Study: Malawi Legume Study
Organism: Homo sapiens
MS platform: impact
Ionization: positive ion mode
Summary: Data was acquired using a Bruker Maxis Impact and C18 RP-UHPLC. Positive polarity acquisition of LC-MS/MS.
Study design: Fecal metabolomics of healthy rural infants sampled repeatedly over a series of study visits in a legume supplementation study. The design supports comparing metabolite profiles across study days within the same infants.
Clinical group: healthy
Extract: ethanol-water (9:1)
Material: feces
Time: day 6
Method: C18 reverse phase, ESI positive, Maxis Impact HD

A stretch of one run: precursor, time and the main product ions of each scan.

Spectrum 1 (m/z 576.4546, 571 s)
87.044;27,151.017;7,158.969;7,181.078;8,
193.113;9,195.976;13,213.015;9,216.937;8,
233.113;8,255.008;7,255.115;7,288.938;7,
295.884;9,309.033;10,337.107;12,339.109;7,
369.008;9,369.948;7,374.984;10,438.983;7,
485.885;8,510.955;7,529.362;7,573.243;21,
573.364;28,573.499;8,574.387;9,576.460;100

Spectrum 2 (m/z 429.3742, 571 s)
90.978;34,108.989;8,123.083;10,127.153;10,
158.961;30,163.111;7,165.086;19,177.090;23,
177.114;9,183.065;7,190.019;8,198.112;9,
211.087;7,213.010;8,225.070;8,226.949;100,
228.100;11,230.093;8,276.028;9,294.914;7,
311.273;12,340.104;7,341.216;10,359.311;9,
427.201;20,427.233;14,427.300;99,429.377;59

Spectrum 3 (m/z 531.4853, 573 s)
82.945;7,87.977;16,90.976;10,191.019;7,
193.125;6,216.928;23,226.924;8,226.953;100,
241.079;7,251.235;7,256.967;8,263.955;7,
265.028;6,294.932;7,315.969;9,331.183;7,
337.101;7,342.780;9,371.942;6,379.386;7,
386.979;7,411.200;6,417.918;10,463.992;7,
471.226;8,528.211;7,529.454;7,531.487;87

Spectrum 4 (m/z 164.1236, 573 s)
83.064;6,117.983;6,121.073;5,122.095;6,
124.087;100,125.069;13,125.081;16,125.920;4,
133.077;13,137.110;6,146.074;4,148.089;4,
150.087;4

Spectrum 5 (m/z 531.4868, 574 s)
90.977;8,126.144;5,148.931;3,152.008;4,
158.966;16,161.137;3,176.050;4,184.074;3,
189.995;3,213.973;5,226.955;19,263.966;3,
264.949;4,286.299;4,335.231;5,337.097;5,
337.123;5,338.115;3,347.022;3,347.797;3,
362.995;3,387.112;3,442.865;3,459.328;4,
527.617;4,528.354;3,529.893;3,531.487;100

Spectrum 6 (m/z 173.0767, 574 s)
87.019;3,130.061;17,173.079;100

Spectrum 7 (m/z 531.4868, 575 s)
90.974;6,120.987;1,123.038;1,129.068;1,
137.101;2,158.934;1,158.965;4,161.097;1,
226.950;17,227.965;2,270.132;1,291.077;2,
295.905;1,363.936;2,385.064;1,394.068;1,
408.215;2,426.145;1,432.771;1,437.957;1,
438.229;2,512.381;1,525.426;1,529.248;2,
529.288;2,529.361;2,529.543;3,531.487;100

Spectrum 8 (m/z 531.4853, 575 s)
90.976;2,158.967;4,184.889;1,211.951;1,
226.951;16,227.027;1,229.054;1,235.963;2,
254.277;1,294.930;2,296.989;2,315.961;1,
326.994;2,337.120;1,338.112;2,343.187;2,
361.792;1,385.180;1,393.163;2,401.160;1,
404.974;1,528.407;1,528.517;2,529.000;2,
529.236;1,529.268;3,529.360;2,531.486;100

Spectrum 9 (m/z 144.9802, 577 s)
85.039;3,121.966;100,123.965;3,131.962;11,
144.982;24

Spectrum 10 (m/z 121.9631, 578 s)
80.051;8,84.040;5,121.966;100

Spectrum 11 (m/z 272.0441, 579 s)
123.116;23,124.097;21,139.088;16,149.073;35,
158.016;15,173.111;19,174.091;10,177.060;12,
181.978;14,189.094;15,189.119;10,193.125;17,
202.038;14,203.037;14,205.088;14,213.096;13,
217.105;17,230.141;100,231.137;32,232.088;10,
232.133;17,233.076;11,270.232;10,270.282;67,
272.044;12

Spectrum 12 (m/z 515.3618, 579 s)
90.973;62,123.041;53,137.057;38,139.089;50,
175.953;53,179.069;45,195.970;38,216.922;50,
216.948;40,243.957;50,254.932;52,254.998;48,
305.309;38,307.098;53,307.152;45,311.152;50,
312.995;38,337.104;100,346.295;38,365.136;40,
388.843;43,399.896;40,448.949;38,449.331;41,
512.297;50,512.806;38,512.984;53,513.249;43

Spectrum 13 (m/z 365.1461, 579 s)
82.946;12,90.978;89,101.072;12,104.998;13,
123.042;8,135.003;9,138.862;12,147.003;9,
158.966;25,159.968;11,168.042;10,175.107;10,
176.096;9,184.885;9,199.987;7,226.951;100,
232.098;8,243.126;9,244.125;7,295.085;10,
295.901;12,298.981;8,299.166;8,317.131;9,
321.801;15,322.971;11,331.175;9,363.188;26

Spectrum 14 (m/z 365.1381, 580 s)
80.951;1,90.974;10,127.076;1,138.089;1,
153.057;1,158.964;10,162.983;1,164.083;1,
179.061;1,195.939;1,225.793;1,226.952;6,
228.123;1,230.989;2,233.183;1,237.114;2,
240.983;1,241.084;1,243.090;1,250.875;1,
251.103;2,293.126;1,298.974;1,299.115;1,
322.976;1,347.161;1,363.170;3,365.136;100

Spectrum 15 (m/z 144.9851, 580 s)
121.966;100,123.964;5,131.961;12,144.981;28

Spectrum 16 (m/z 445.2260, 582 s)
86.095;6,175.035;8,186.135;7,195.972;28,
216.927;9,235.951;6,237.110;6,259.027;9,
268.960;6,270.137;9,276.932;7,280.153;6,
289.113;7,298.013;6,313.163;6,313.206;6,
317.884;9,328.934;7,333.102;6,343.150;6,
369.177;9,373.163;7,389.172;12,390.095;6,
399.227;6,442.282;6,443.221;25,443.331;100

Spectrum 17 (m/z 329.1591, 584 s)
90.976;100,91.056;20,107.059;26,124.086;45,
125.067;28,138.070;17,149.061;39,158.963;69,
172.988;18,175.077;20,191.029;21,191.068;40,
191.902;18,191.961;20,197.082;52,207.125;32,
213.007;18,213.098;31,213.981;18,225.118;21,
253.102;20,255.120;28,261.067;23,267.149;18,
277.193;31,283.171;34,296.193;24,327.255;20

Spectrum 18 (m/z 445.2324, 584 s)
81.069;4,99.044;5,120.873;4,168.032;4,
169.039;5,177.027;10,179.109;4,184.989;5,
223.137;3,226.947;8,231.033;4,259.036;4,
272.061;5,276.034;4,279.193;4,315.097;7,
331.941;9,341.197;7,344.174;4,371.171;4,
377.058;4,389.182;8,399.231;10,442.358;4,
443.225;17,443.283;7,443.332;50,445.237;100

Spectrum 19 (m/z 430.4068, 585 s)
87.976;6,90.978;17,101.074;5,122.085;5,
134.089;5,135.126;5,151.116;5,152.005;6,
158.963;34,158.986;5,181.948;6,208.009;6,
226.954;100,228.965;5,235.953;11,261.067;5,
291.317;7,294.938;12,316.978;8,318.878;6,
330.190;5,361.083;6,362.907;7,395.365;5,
400.261;5,427.303;7,428.312;30,430.406;26

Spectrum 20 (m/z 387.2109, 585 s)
82.947;41,104.982;33,123.043;33,125.025;30,
168.044;83,169.037;41,170.028;33,172.990;41,
173.986;34,184.984;50,213.924;32,216.927;33,
238.115;36,239.117;29,275.166;29,283.157;30,
287.151;43,311.148;36,311.198;39,325.144;33,
327.123;50,339.911;38,341.195;71,342.000;42,
351.043;36,385.172;53,385.253;100,385.300;82

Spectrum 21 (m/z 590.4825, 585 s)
87.048;9,90.980;8,123.044;7,136.077;7,
190.028;7,198.955;7,209.040;9,226.950;19,
255.022;6,263.130;7,263.965;11,273.044;6,
273.097;7,303.952;8,337.112;10,338.111;8,
499.977;9,513.355;7,583.770;7,584.904;9,
587.415;9,587.550;100,588.401;27,588.497;34,
588.545;49,588.826;8,588.889;12,590.476;72

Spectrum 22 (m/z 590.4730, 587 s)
80.944;9,182.092;7,195.969;9,226.950;25,
232.906;8,235.962;9,253.108;9,276.034;8,
284.977;8,329.947;8,331.260;9,337.106;9,
352.901;8,368.962;9,380.987;8,395.023;8,
399.914;8,403.190;9,496.911;11,543.982;8,
587.445;8,587.489;30,587.546;100,588.370;16,
588.506;24,588.555;69,588.894;12,590.478;83

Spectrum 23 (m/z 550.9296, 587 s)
81.029;63,85.076;58,87.975;88,101.071;46,
133.086;65,141.068;46,155.066;56,158.952;58,
175.129;67,177.089;53,199.088;63,213.024;72,
216.922;100,248.167;79,252.295;60,273.058;63,
299.354;51,341.199;67,346.242;56,352.188;58,
377.234;63,391.172;51,392.982;72,417.007;77,
448.378;67,482.042;51,504.929;53,549.274;81

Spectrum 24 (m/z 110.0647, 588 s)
97.010;100,106.014;24

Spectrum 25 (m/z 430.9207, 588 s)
123.041;6,135.002;5,158.966;25,163.001;11,
165.088;5,170.011;5,183.057;4,203.063;5,
208.912;9,226.904;4,226.951;100,227.952;6,
234.020;5,241.010;6,282.170;7,293.067;7,
295.905;14,296.984;5,298.968;5,298.995;6,
315.946;5,337.171;5,342.200;5,371.253;5,
383.180;5,428.312;19,428.377;6,429.280;45

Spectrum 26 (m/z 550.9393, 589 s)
96.921;56,97.071;62,119.082;58,133.086;64,
148.935;56,189.217;56,210.155;80,213.982;51,
226.899;58,239.091;80,242.059;56,246.010;53,
251.993;58,266.980;62,271.120;58,280.156;56,
298.350;100,314.984;62,353.176;53,418.265;58,
418.763;62,420.903;53,469.913;76,481.163;53,
501.323;60,502.213;71,534.453;76,548.256;58

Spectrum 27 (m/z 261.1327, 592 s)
90.976;9,126.027;25,131.999;4,135.003;4,
158.962;5,161.089;5,174.037;4,191.907;5,
195.957;5,202.066;3,217.136;4,242.166;5,
259.119;3,261.130;100

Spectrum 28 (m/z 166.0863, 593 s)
83.048;2,83.061;3,108.084;3,124.086;100,
125.082;11,126.080;4,137.094;2,147.092;2,
148.086;9,149.094;3,150.105;2,151.015;2

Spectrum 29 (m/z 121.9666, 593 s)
79.049;10,83.049;9,103.056;7,121.965;100

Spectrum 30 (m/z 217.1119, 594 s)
80.945;64,82.944;14,88.978;23,90.976;100,
151.100;24,157.022;19,159.098;23,160.097;22,
164.119;24,175.059;14,175.097;23,188.100;29

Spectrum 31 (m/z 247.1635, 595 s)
80.946;5,83.061;4,103.991;3,111.086;6,
118.960;4,124.087;100,125.090;25,148.083;8,
149.089;4,160.109;5,161.018;4,163.075;5,
163.101;5,165.112;6,178.098;4,189.116;7,
191.098;3,204.120;8,206.142;9,229.091;3,
230.129;4

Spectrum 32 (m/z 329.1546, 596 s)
87.978;7,90.977;34,105.009;5,126.022;7,
136.048;7,148.005;5,149.057;6,158.968;7,
164.926;7,165.114;6,166.094;5,168.068;8,
181.089;4,198.104;6,207.123;10,229.102;4,
230.136;6,251.122;13,253.108;7,263.961;5,
270.091;5,272.151;5,283.150;5,286.085;7,
289.147;6,290.169;5,327.250;11,329.157;100

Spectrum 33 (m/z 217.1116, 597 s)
80.948;100,82.944;41,90.965;20,90.978;67,
132.989;22,146.081;16,148.981;23,176.118;24,
177.080;31,183.091;23,188.121;29,201.104;17,
211.114;19

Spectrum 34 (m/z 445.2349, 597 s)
97.099;3,137.099;3,158.968;4,163.001;4,
168.965;4,190.003;4,197.090;3,226.946;9,
227.767;4,235.128;3,241.978;4,263.961;4,
264.977;5,271.157;3,292.087;3,294.982;4,
301.189;3,318.185;4,331.941;9,375.225;4,
378.977;3,389.172;7,399.232;11,442.333;4,
443.206;6,443.267;15,443.331;55,445.236;100

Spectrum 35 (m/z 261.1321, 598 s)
90.976;4,122.069;5,123.091;4,126.029;36,
147.998;9,151.094;7,161.101;4,163.100;6,
175.037;4,175.104;5,202.135;4,203.152;5,
205.109;6,206.122;4,259.113;5,261.130;100

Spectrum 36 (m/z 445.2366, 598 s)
101.072;3,139.072;3,140.076;6,140.972;4,
149.021;4,162.037;5,195.971;5,200.105;3,
209.081;3,263.957;9,291.190;5,309.207;3,
311.187;6,331.940;3,362.167;2,371.155;2,
375.199;3,389.154;3,397.268;3,399.236;13,
401.187;3,403.319;5,425.081;4,437.836;4,
442.277;5,443.220;8,443.328;43,445.235;100

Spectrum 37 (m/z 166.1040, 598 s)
84.045;7,107.062;3,122.084;3,124.087;100,
124.112;3,125.071;7,125.088;6,126.057;3,
138.114;3,148.086;17,149.090;6

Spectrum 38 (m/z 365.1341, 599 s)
90.977;2,105.004;1,131.006;1,137.078;1,
151.102;1,158.964;10,159.997;1,160.970;1,
161.973;1,173.992;1,177.073;1,179.065;1,
217.036;1,219.064;1,226.951;10,227.952;1,
228.952;1,278.191;1,285.069;1,294.947;1,
297.049;1,303.152;1,317.853;1,332.063;1,
363.174;3,363.218;1,363.257;2,365.136;100

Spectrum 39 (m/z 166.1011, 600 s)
81.043;1,83.059;3,84.046;3,109.077;2,
124.086;71,125.084;9,148.088;7,149.089;2,
151.018;1,166.097;100

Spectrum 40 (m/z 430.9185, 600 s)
90.978;42,100.108;7,144.187;9,147.011;9,
158.962;43,170.050;8,191.024;10,195.112;10,
201.105;7,226.950;100,227.045;9,231.058;7,
255.115;11,294.940;8,295.894;11,297.067;6,
311.291;6,362.941;8,373.263;7,385.230;10,
387.223;9,405.226;7,428.172;7,428.268;14,
428.307;34,429.207;8,429.244;7,429.283;73

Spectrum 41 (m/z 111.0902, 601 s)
97.010;5,111.093;100

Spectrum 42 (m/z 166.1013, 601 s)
83.058;3,84.045;6,84.079;4,106.066;2,
123.090;4,124.054;3,124.087;77,125.080;11,
127.062;2,134.075;3,138.104;2,148.086;7,
166.098;100

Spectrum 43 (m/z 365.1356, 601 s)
80.949;1,82.944;1,90.976;9,91.980;1,
105.003;1,105.035;1,108.990;1,123.040;2,
139.907;1,151.012;1,158.964;13,188.234;2,
207.040;1,214.146;1,226.950;8,231.024;1,
237.110;2,243.091;1,279.161;1,282.952;1,
289.115;1,293.903;1,305.176;1,347.328;2,
363.149;2,363.216;3,363.254;1,365.137;100

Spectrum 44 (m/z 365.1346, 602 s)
90.977;7,105.037;1,158.962;4,162.004;1,
162.997;1,170.011;1,170.031;1,181.082;1,
217.119;1,226.952;13,228.955;1,231.000;2,
234.032;1,237.109;1,243.068;1,250.920;2,
253.877;1,261.099;1,297.169;1,305.158;2,
307.121;1,308.765;1,321.096;1,321.149;1,
322.135;1,347.309;1,363.162;1,365.137;100

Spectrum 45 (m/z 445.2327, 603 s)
101.070;5,169.034;3,179.105;5,195.975;13,
213.986;5,221.072;6,233.033;7,262.113;4,
271.083;4,295.891;4,297.175;4,311.151;4,
312.042;4,315.098;4,329.201;4,332.188;4,
333.104;5,344.173;4,345.944;4,395.075;6,
399.235;9,400.229;4,401.239;4,442.214;4,
442.320;6,443.229;9,443.335;87,445.239;100

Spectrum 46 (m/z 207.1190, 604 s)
83.058;8,121.077;6,124.085;15,133.065;6,
136.090;10,148.088;34,150.099;7,165.114;100,
166.098;39,188.126;7,191.003;9,192.077;8

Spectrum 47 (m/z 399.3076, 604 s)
89.061;4,93.063;4,127.110;2,147.011;3,
184.095;3,226.950;3,233.026;12,234.011;3,
253.098;3,284.138;6,287.138;4,290.236;3,
306.016;3,312.084;3,313.190;4,333.099;2,
340.177;3,353.221;3,353.857;3,359.137;5,
397.194;8,397.286;2,397.345;4,399.309;100

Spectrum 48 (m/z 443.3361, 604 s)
87.044;10,109.026;7,113.091;7,125.044;5,
151.096;8,152.010;6,170.027;6,174.017;5,
205.105;6,240.978;5,251.123;5,253.926;5,
259.005;5,267.110;5,291.916;5,333.108;6,
337.085;5,375.200;5,383.212;5,391.211;7,
396.417;6,399.226;9,440.344;5,440.950;6,
441.213;6,441.291;7,441.331;12,443.335;100

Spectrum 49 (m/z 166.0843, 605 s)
83.061;2,84.034;3,95.060;2,107.059;2,
122.090;5,123.093;5,124.064;3,124.087;100,
125.082;14,126.075;3,137.110;4,148.085;10,
149.119;3,150.072;2

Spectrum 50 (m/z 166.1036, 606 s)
81.044;7,83.059;3,84.043;6,84.055;4,
97.040;4,124.059;3,124.086;100,125.086;16,
148.085;10,150.100;4

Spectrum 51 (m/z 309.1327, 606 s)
87.974;7,90.972;10,107.968;11,132.977;9,
137.058;5,156.999;6,174.937;5,181.086;7,
196.980;9,209.063;6,211.092;10,213.976;11,
219.126;7,221.191;7,226.948;7,235.094;8,
241.034;8,241.121;8,243.098;7,250.174;7,
270.274;5,275.050;7,280.129;10,292.704;6,
295.353;6,307.107;7,309.129;100
